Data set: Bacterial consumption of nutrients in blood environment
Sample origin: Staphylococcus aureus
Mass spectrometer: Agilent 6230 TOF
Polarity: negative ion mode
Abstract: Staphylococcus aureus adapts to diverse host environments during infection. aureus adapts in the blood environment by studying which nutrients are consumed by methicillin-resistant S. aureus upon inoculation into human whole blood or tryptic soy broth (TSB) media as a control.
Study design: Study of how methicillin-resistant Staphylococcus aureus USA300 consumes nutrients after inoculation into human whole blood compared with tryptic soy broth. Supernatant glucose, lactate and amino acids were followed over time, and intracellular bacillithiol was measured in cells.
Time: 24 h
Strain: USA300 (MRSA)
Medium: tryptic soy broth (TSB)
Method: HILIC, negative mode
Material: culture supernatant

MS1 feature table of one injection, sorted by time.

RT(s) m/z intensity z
200 584.162 2.6e4 -
200 124.954 1.2e4 -
200 453.046 9.6e3 -
200 360.117 6.8e3 -
200 387.107 6.6e3 -
200 453.144 6.5e3 -
200 483.178 5.6e3 -
201 355.067 3.4e4 -
201 371.033 3.2e4 1
201 289.072 1.3e4 -
201 391.127 9.9e3 -
201 360.122 7.0e3 -
201 428.142 6.8e3 -
201 353.142 6.2e3 -
201 454.128 5.6e3 -
202 320.084 3.6e4 -
202 326.074 1.6e4 -
202 505.180 9.3e3 -
202 603.229 8.4e3 -
203 234.988 2.8e4 -
203 266.073 1.5e4 -
203 373.133 1.1e4 -
203 458.161 9.4e3 -
203 469.204 8.2e3 -
203 571.201 6.0e3 -
203 497.298 5.4e3 -
203 259.936 5.2e3 -
204 264.074 3.7e4 -
204 441.103 2.7e4 -
204 404.166 2.0e4 -
204 303.088 1.9e4 -
204 136.972 1.4e4 -
204 267.070 6.6e3 -
204 154.868 6.0e3 -
204 232.941 5.8e3 -
205 291.087 1.2e4 -
205 273.056 9.4e3 -
205 140.931 8.3e3 -
205 405.161 7.3e3 -
206 321.083 1.8e4 1
206 730.254 1.2e4 1
206 614.273 9.3e3 -
206 574.257 7.5e3 -
206 394.845 7.4e3 -
206 223.043 6.8e3 -
206 353.075 5.9e3 -
206 410.143 5.7e3 -
207 588.251 9.1e3 -
207 376.113 8.1e3 -
207 196.034 7.1e3 -
207 480.155 6.0e3 -
207 423.148 5.6e3 -
207 156.865 5.3e3 -
208 617.242 1.2e4 1
208 317.113 1.0e4 -
208 301.138 9.3e3 -
208 652.307 6.6e3 -
208 542.169 5.7e3 -
209 486.184 4.6e4 1
209 573.250 1.9e4 -
209 559.133 9.3e3 -
209 331.146 8.8e3 -
209 416.136 8.6e3 -
209 235.992 5.6e3 -
209 410.041 5.5e3 -
210 260.088 1.8e4 -
210 432.019 1.5e4 -
210 370.020 1.4e4 -
210 319.083 1.4e4 -
210 551.977 9.1e3 -
210 334.143 8.1e3 -
210 247.062 7.4e3 -
210 452.176 7.3e3 -
210 360.116 6.7e3 -
210 504.184 6.4e3 -
210 407.132 5.8e3 -
210 346.094 5.6e3 -
210 402.216 5.5e3 -
211 239.982 3.1e4 -
211 214.082 2.5e4 -
211 328.076 1.6e4 -
211 349.162 1.0e4 -
211 711.255 8.6e3 -
211 372.025 6.0e3 -
211 308.025 5.6e3 -
212 277.079 4.5e4 -
212 393.118 4.0e4 -
212 587.250 2.6e4 -
212 357.123 1.3e4 -
212 413.164 1.2e4 -
212 275.067 1.2e4 -
212 987.338 1.1e4 -
212 253.056 9.5e3 -
212 267.126 8.4e3 -
212 521.205 8.0e3 -
212 489.978 7.2e3 -
212 352.107 7.0e3 -
212 583.244 5.6e3 -
213 335.077 2.0e4 -
213 292.062 1.0e4 -
213 433.153 7.1e3 -
213 181.024 6.0e3 -
213 520.193 5.8e3 -
213 500.189 5.3e3 -
214 341.107 1.9e4 -
214 519.197 1.2e4 1
214 312.188 9.3e3 -
214 317.030 6.6e3 -
214 157.862 6.4e3 -
214 474.192 5.5e3 -
214 817.337 5.4e3 -
214 285.143 5.2e3 -
215 153.867 4.4e4 -
215 179.055 3.4e4 -
215 369.140 3.1e4 -
215 195.049 3.0e4 -
215 155.864 2.9e4 -
215 442.158 2.1e4 -
215 329.151 1.9e4 -
215 537.264 1.7e4 -
215 395.116 1.7e4 -
215 414.167 1.2e4 -
215 275.074 1.0e4 -
215 300.038 6.6e3 -
215 696.314 6.2e3 -
215 651.272 5.7e3 -
215 296.062 5.3e3 -
215 515.186 5.1e3 -
216 419.136 1.7e4 -
216 472.170 1.1e4 -
216 503.204 9.1e3 -
216 249.965 8.9e3 -
216 1037.991 6.2e3 -
216 232.945 5.6e3 -
217 154.927 1.8e4 -
217 367.089 1.5e4 -
217 465.186 8.2e3 -
217 337.078 8.1e3 -
217 603.244 6.9e3 -
217 428.161 6.1e3 -
217 111.883 5.7e3 -
217 351.168 5.5e3 -
217 204.973 5.2e3 -
218 290.077 2.9e4 1
218 815.339 2.6e4 -
218 329.106 1.9e4 -
218 328.186 1.3e4 -
218 375.186 1.1e4 -
218 370.142 1.1e4 -
218 392.173 9.1e3 -
218 443.167 7.6e3 -
218 305.073 7.0e3 -
218 299.090 6.5e3 -
218 543.234 6.5e3 -
218 557.241 6.1e3 -
218 961.537 5.7e3 -
218 817.344 5.6e3 -
219 434.150 1.0e4 -
219 264.934 8.8e3 -
219 682.304 5.7e3 -
220 265.055 2.7e4 -
220 182.030 1.0e4 -
220 436.135 9.2e3 -
220 487.207 8.8e3 -
220 451.188 7.8e3 -
220 398.161 6.3e3 -
221 309.089 3.6e4 -
221 343.128 3.2e4 -
221 823.554 3.0e4 1
221 226.038 2.3e4 -
221 406.120 2.2e4 -
221 816.342 1.1e4 -
221 321.090 9.3e3 -
221 425.166 6.5e3 -
221 156.924 6.5e3 -
221 543.221 6.4e3 -
221 488.204 5.8e3 -
222 295.096 1.1e4 -
222 317.119 8.8e3 -
222 138.889 6.5e3 -
222 407.147 6.0e3 -
222 346.107 5.7e3 -
222 257.103 5.5e3 -
223 513.230 1.0e4 -
224 861.143 7.7e3 -
224 501.227 7.7e3 -
224 428.171 6.6e3 -
224 598.276 6.3e3 -
225 301.113 9.0e3 -
225 497.223 7.1e3 -
225 839.163 6.9e3 -
225 310.088 6.9e3 -
225 1047.511 6.4e3 -
225 968.008 5.8e3 -
225 423.164 5.4e3 -
226 342.166 4.2e4 -
226 137.891 1.9e4 -
226 336.141 1.5e4 -
226 623.190 1.0e4 -
226 644.216 9.3e3 -
226 383.138 8.9e3 -
226 337.126 7.8e3 -
226 883.131 7.4e3 -
226 412.162 5.8e3 -
226 959.987 5.7e3 -
226 733.389 5.5e3 -
227 415.217 3.9e4 -
227 817.445 2.4e4 1
227 419.138 1.8e4 -
227 470.193 1.6e4 -
227 741.188 1.4e4 -
227 701.169 1.3e4 -
227 763.169 1.3e4 -
227 534.221 8.0e3 -
227 599.251 7.8e3 -
227 821.126 6.8e3 -
227 315.052 6.6e3 -
227 649.201 6.4e3 -
227 648.330 6.2e3 -
227 600.261 6.0e3 -
227 257.100 5.9e3 -
227 753.370 5.6e3 -
228 374.176 1.0e4 -
228 485.213 9.5e3 -
228 384.159 9.0e3 -
228 630.275 7.6e3 -
228 401.149 6.8e3 -
228 611.235 6.7e3 -
228 853.422 6.2e3 -
228 536.243 5.2e3 -
229 235.040 8.4e3 -
229 446.178 5.7e3 -
230 643.211 2.8e4 -
230 329.147 2.0e4 -
230 273.131 1.3e4 -
230 416.217 1.2e4 -
230 432.178 1.2e4 -
230 339.122 1.2e4 -
230 164.956 1.2e4 -
230 361.154 1.1e4 -
230 473.241 8.7e3 -
230 383.145 8.1e3 -
230 644.283 6.8e3 -
230 253.050 6.2e3 -
230 359.094 6.0e3 -
230 589.233 5.4e3 -
231 424.182 2.4e4 -
231 102.956 1.5e4 -
231 327.110 1.2e4 -
231 535.218 1.1e4 -
231 430.194 9.4e3 -
231 497.229 9.2e3 -
231 300.049 9.0e3 -
231 360.117 7.9e3 -
231 584.237 5.7e3 -
232 533.215 2.6e4 -
232 652.296 1.7e4 1
232 439.097 1.3e4 -
232 457.234 1.1e4 -
232 466.157 1.1e4 -
232 323.106 8.5e3 -
232 383.138 6.9e3 -
232 269.128 6.5e3 -
232 296.078 5.8e3 -
233 581.211 3.8e4 1
233 723.366 2.4e4 1
233 269.038 2.2e4 -
233 298.071 1.6e4 -
233 591.241 1.5e4 -
233 422.128 1.5e4 -
233 426.180 1.4e4 -
233 374.184 1.2e4 -
233 452.141 1.2e4 -
233 362.111 1.1e4 -
233 303.144 1.1e4 -
233 351.170 9.6e3 -
233 363.112 9.5e3 -
233 375.105 9.2e3 -
233 985.445 8.8e3 -
233 626.276 8.6e3 -
233 521.213 8.6e3 -
233 405.123 8.5e3 -
233 236.089 8.4e3 -
233 271.127 8.4e3 -
233 262.063 8.2e3 -
233 271.047 8.2e3 -
233 299.077 7.9e3 -
233 418.166 7.7e3 -
233 411.182 7.4e3 -
233 522.319 6.8e3 -
233 626.547 6.6e3 -
233 611.227 6.6e3 -
233 749.392 6.5e3 -
233 180.057 6.5e3 -
233 517.226 6.3e3 -
233 335.153 6.3e3 -
233 608.280 6.2e3 -
233 588.284 6.2e3 -
233 759.127 6.1e3 -
233 622.311 6.0e3 -
233 660.240 5.9e3 -
233 641.167 5.8e3 -
233 368.146 5.6e3 -
233 434.168 5.3e3 -
233 138.017 5.2e3 -
233 160.841 5.2e3 -
234 321.081 2.6e4 -
234 464.156 2.5e4 -
234 324.099 1.2e4 -
234 451.243 1.0e4 -
234 354.127 7.6e3 -
234 670.303 7.4e3 -
234 225.010 7.3e3 -
234 627.556 5.7e3 -
234 510.235 5.6e3 -
234 440.152 5.5e3 -
234 544.246 5.3e3 -
234 235.090 5.2e3 -
235 119.035 3.3e4 -
235 495.300 2.6e4 -
235 325.115 2.6e4 -
235 513.237 1.3e4 -
235 324.102 1.0e4 -
235 592.259 7.4e3 -
235 476.234 7.0e3 -
235 659.224 5.5e3 -
236 404.108 4.4e4 -
236 322.121 1.9e4 -
236 445.191 1.9e4 -
236 457.246 1.2e4 -
236 711.257 9.8e3 -
236 542.148 9.7e3 -
236 487.216 9.7e3 -
236 460.174 8.5e3 -
236 395.168 7.7e3 -
236 311.099 7.5e3 -
236 491.231 7.2e3 -
236 639.172 7.0e3 -
236 601.238 6.7e3 -
236 104.953 6.6e3 -
236 694.271 6.5e3 -
236 566.164 6.4e3 -
236 517.216 6.1e3 -
236 300.155 5.6e3 -
237 275.088 1.2e4 -
237 459.209 6.2e3 -
237 503.237 5.9e3 -
238 494.168 8.9e3 -
238 494.233 5.9e3 -
238 240.083 5.5e3 -
239 261.046 2.3e4 -
239 334.151 2.3e4 -
239 307.099 1.8e4 -
239 598.515 1.3e4 -
239 247.091 1.3e4 -
239 374.184 1.2e4 -
239 361.161 9.9e3 -
239 310.078 7.8e3 -
239 320.125 5.7e3 -
240 165.022 2.5e4 -
240 455.216 1.4e4 -
240 387.118 1.3e4 -
240 243.057 1.1e4 -
240 439.272 8.6e3 -
240 447.171 5.3e3 -
241 234.031 2.2e4 -
241 288.065 1.1e4 -
241 232.942 7.7e3 -
242 289.135 2.9e4 -
242 599.526 2.0e4 -
242 384.153 1.5e4 -
242 422.189 1.3e4 -
242 511.262 1.2e4 -
242 407.164 1.1e4 -
242 275.093 1.1e4 -
242 481.254 1.1e4 -
242 344.057 1.0e4 -
242 442.190 9.7e3 -
242 354.134 9.4e3 -
242 441.189 7.9e3 -
242 271.070 7.6e3 -
242 478.212 7.5e3 -
242 585.265 5.6e3 -
242 253.061 5.4e3 -
242 222.914 5.4e3 -
242 557.256 5.3e3 -
243 218.036 1.9e4 -
243 238.087 1.5e4 -
243 382.175 1.5e4 -
243 500.193 1.2e4 -
243 532.251 6.8e3 -
243 498.317 6.7e3 -
243 597.156 6.5e3 -
243 575.320 6.3e3 -
243 251.101 6.1e3 -
243 543.241 5.9e3 -
243 567.273 5.8e3 -
243 578.312 5.2e3 -
244 241.091 1.7e4 -
244 318.104 5.5e3 -
